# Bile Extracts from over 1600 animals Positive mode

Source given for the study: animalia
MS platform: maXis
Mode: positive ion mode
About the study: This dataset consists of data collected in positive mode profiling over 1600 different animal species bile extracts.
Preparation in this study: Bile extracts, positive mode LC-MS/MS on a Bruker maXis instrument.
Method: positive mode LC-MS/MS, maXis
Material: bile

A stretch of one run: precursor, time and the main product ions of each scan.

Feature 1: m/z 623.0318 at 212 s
{"masses": [207.0537, 224.0820, 287.9481, 289.9389, 331.9543, 351.9614, 353.9550, 371.9666, 393.9698, 395.9611, 413.9766, 415.9726, 455.9857, 457.9826, 475.9913, 477.9898, 478.9866, 540.0056, 541.0145, 558.0159, 559.0206, 623.0321],
 "heights": [42, 43, 46, 60, 96, 89, 62, 43, 165, 51, 148, 177, 189, 55, 258, 386, 68, 1000, 99, 350, 51, 943]}

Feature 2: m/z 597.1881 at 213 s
{"masses": [141.0172, 180.0762, 208.0714, 209.0765, 212.0487, 213.0508, 214.0456, 240.0436, 246.0365, 274.0304, 278.1466, 282.1272, 310.1195, 315.0753, 316.0776, 344.1083, 385.1530, 406.0679, 434.0702, 504.1476, 520.1359, 522.1566],
 "heights": [64, 185, 465, 44, 1000, 119, 54, 207, 74, 103, 102, 80, 52, 392, 58, 64, 116, 60, 90, 131, 53, 132]}

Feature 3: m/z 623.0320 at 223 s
{"masses": [269.9381, 287.9488, 289.9406, 290.9278, 291.9400, 329.9568, 331.9502, 351.9595, 353.9571, 385.1540, 393.9700, 413.9762, 415.9686, 455.9874, 457.9845, 475.9946, 477.9875, 478.9878, 540.0054, 541.0135, 558.0162, 623.0309],
 "heights": [41, 48, 64, 44, 47, 40, 112, 76, 43, 61, 233, 117, 143, 167, 81, 235, 360, 46, 972, 123, 335, 1000]}

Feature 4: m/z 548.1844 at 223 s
{"masses": [153.9979, 162.0217, 180.0773, 196.0098, 208.0714, 209.0740, 212.0479, 213.0492, 240.0437, 242.0565, 246.0383, 274.0298, 278.1491, 282.1245, 312.1358, 315.0733, 344.1092, 385.1511, 403.0720, 431.1386, 473.1482, 474.1552],
 "heights": [84, 302, 149, 96, 1000, 104, 970, 85, 236, 60, 57, 83, 246, 98, 74, 395, 88, 122, 121, 57, 294, 86]}

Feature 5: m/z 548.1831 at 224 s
{"masses": [153.9985, 162.0212, 180.0773, 196.0099, 208.0712, 209.0744, 212.0486, 213.0517, 214.0430, 240.0438, 242.0564, 246.0369, 274.0300, 278.1498, 282.1259, 312.1373, 315.0749, 344.1089, 385.1495, 403.0726, 473.1496, 474.1548],
 "heights": [76, 313, 157, 70, 927, 85, 1000, 102, 58, 257, 72, 68, 83, 191, 108, 63, 322, 76, 94, 96, 221, 64]}

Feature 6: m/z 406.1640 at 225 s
{"masses": [180.0765, 182.0916, 183.0960, 208.0714, 254.1138, 290.0432, 308.0567, 336.0840, 337.0886],
 "heights": [115, 1000, 81, 216, 193, 66, 50, 425, 53]}

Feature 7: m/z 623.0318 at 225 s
{"masses": [125.9924, 287.9453, 289.9435, 331.9512, 351.9605, 373.9637, 393.9715, 413.9765, 415.9714, 455.9859, 457.9828, 475.9943, 477.9898, 540.0051, 541.0120, 558.0190, 559.0223, 623.0317],
 "heights": [48, 44, 58, 129, 76, 41, 190, 133, 117, 170, 43, 202, 374, 1000, 121, 267, 44, 927]}

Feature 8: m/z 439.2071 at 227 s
{"masses": [138.0540, 139.0558, 140.0327, 154.0486, 166.0495, 166.0854, 167.0509, 167.0919, 169.0503, 177.0551, 180.0673, 181.0708, 184.0592, 194.0815, 195.0816, 208.0702, 212.0908, 240.1217, 241.1273, 331.1264, 369.1432, 377.1595],
 "heights": [993, 103, 51, 47, 1000, 276, 90, 49, 44, 71, 383, 57, 67, 589, 52, 151, 253, 392, 62, 75, 54, 42]}

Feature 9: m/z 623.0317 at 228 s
{"masses": [269.9365, 289.9431, 329.9590, 331.9539, 351.9587, 373.9637, 393.9712, 413.9754, 415.9696, 455.9861, 457.9819, 475.9930, 477.9889, 478.9891, 540.0054, 541.0096, 558.0170, 559.0209, 623.0322],
 "heights": [42, 68, 44, 99, 94, 42, 207, 141, 125, 198, 60, 207, 364, 53, 1000, 134, 304, 40, 937]}

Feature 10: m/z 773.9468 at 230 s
{"masses": [337.2512, 462.2655, 463.2691, 464.2674, 480.2757, 481.2793, 482.2777, 498.2869, 499.2904, 516.2975],
 "heights": [148, 1000, 300, 84, 437, 131, 40, 303, 93, 118]}

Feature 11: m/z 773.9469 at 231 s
{"masses": [337.2509, 462.2656, 463.2690, 464.2679, 480.2762, 481.2802, 498.2864, 499.2905, 516.2974],
 "heights": [148, 1000, 293, 87, 433, 131, 294, 88, 109]}

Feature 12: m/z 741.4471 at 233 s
{"masses": [156.0769, 226.1552, 227.1567, 337.2531, 462.2671],
 "heights": [519, 1000, 130, 55, 172]}
